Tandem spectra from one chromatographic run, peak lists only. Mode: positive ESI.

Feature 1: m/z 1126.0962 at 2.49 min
144.0806 85
188.0712 407
188.0990 97
189.0723 250
204.9341 80
205.0962 999
206.0991 103
243.0613 91
685.6025 108
696.5765 97
702.4860 98
716.5333 98
887.9209 86
1044.8955 89

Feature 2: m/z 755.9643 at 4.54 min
86.0955 184
147.1172 364
186.1324 197
201.1206 254
260.1942 336
310.1765 182
316.1635 215
406.1892 228
430.9859 182
609.2800 182
637.3483 202
659.2175 192
733.9206 184
755.9656 999

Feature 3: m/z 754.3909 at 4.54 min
135.0037 654
193.0819 654
201.1218 637
278.1283 663
285.0565 637
315.1564 663
319.1622 937
375.2318 787
406.1968 999
557.8060 804
565.2344 619
579.4152 654
648.9158 637
719.4045 973

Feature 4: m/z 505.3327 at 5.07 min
85.0314 204
130.0651 124
136.1190 122
142.9397 124
159.0908 122
173.1271 116
177.1418 111
197.1438 142
207.1366 140
255.1739 134
274.8621 114
346.1523 111
379.1922 116
505.3324 999

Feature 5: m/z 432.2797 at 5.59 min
83.0470 101
85.0298 133
95.0855 198
109.1038 118
119.0853 94
128.0554 108
145.0964 98
149.1349 106
159.1185 92
199.1418 101
245.0704 116
285.2207 96
413.2977 178
432.2786 999

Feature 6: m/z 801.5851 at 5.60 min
107.0435 152
166.0633 145
187.0990 145
216.8172 186
245.1514 163
351.2678 145
355.2646 999
356.2633 138
373.2741 467
374.1694 152
402.2990 138
419.1620 161
700.9954 163
798.5155 138

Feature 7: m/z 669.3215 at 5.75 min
79.0581 172
110.0740 153
115.0355 124
176.1194 124
209.0005 126
264.0231 159
312.1970 120
422.2523 161
447.1418 134
489.2005 130
493.2920 999
494.2897 172
513.9933 124
669.3223 867

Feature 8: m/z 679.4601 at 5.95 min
135.1168 107
140.0786 89
142.9541 106
143.0516 113
214.1182 98
222.8948 95
333.0753 122
376.1408 101
393.1337 97
403.1049 89
515.2686 107
591.8354 109
644.2871 92
679.4584 999

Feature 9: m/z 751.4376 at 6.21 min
115.0847 64
119.0818 139
177.1738 68
181.0686 64
395.3401 74
409.7332 66
415.2360 69
436.7453 65
437.1905 999
437.6597 66
438.1954 415
439.2019 132
453.2157 66
555.2781 72

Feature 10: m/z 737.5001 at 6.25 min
272.2354 152
290.1906 147
320.3166 152
323.2733 161
361.8866 154
429.3281 140
437.1853 479
438.2454 188
439.1953 159
453.0884 164
525.1749 164
664.2536 164
699.8799 154
737.5010 999

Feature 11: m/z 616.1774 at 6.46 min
104.1085 89
109.0977 81
242.9901 72
337.2704 81
413.2779 78
439.2262 144
469.4138 80
516.3840 74
555.1752 72
557.1638 446
558.1716 87
559.1618 71
614.1812 104
616.1760 999

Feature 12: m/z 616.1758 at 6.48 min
74.0891 51
140.0762 63
184.0795 58
193.1038 60
320.1180 53
339.1658 67
359.1653 78
487.8871 51
511.4491 48
555.1683 63
557.1601 271
558.1732 85
614.1893 59
616.1772 999

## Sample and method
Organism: Mus musculus
MS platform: maXis
Study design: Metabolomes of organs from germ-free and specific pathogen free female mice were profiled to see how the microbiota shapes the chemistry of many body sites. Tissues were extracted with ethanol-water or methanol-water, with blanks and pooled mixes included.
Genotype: specific pathogen free
Method: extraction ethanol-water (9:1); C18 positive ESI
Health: healthy
Sex: female
Extract: ethanol-water (9:1)
Title: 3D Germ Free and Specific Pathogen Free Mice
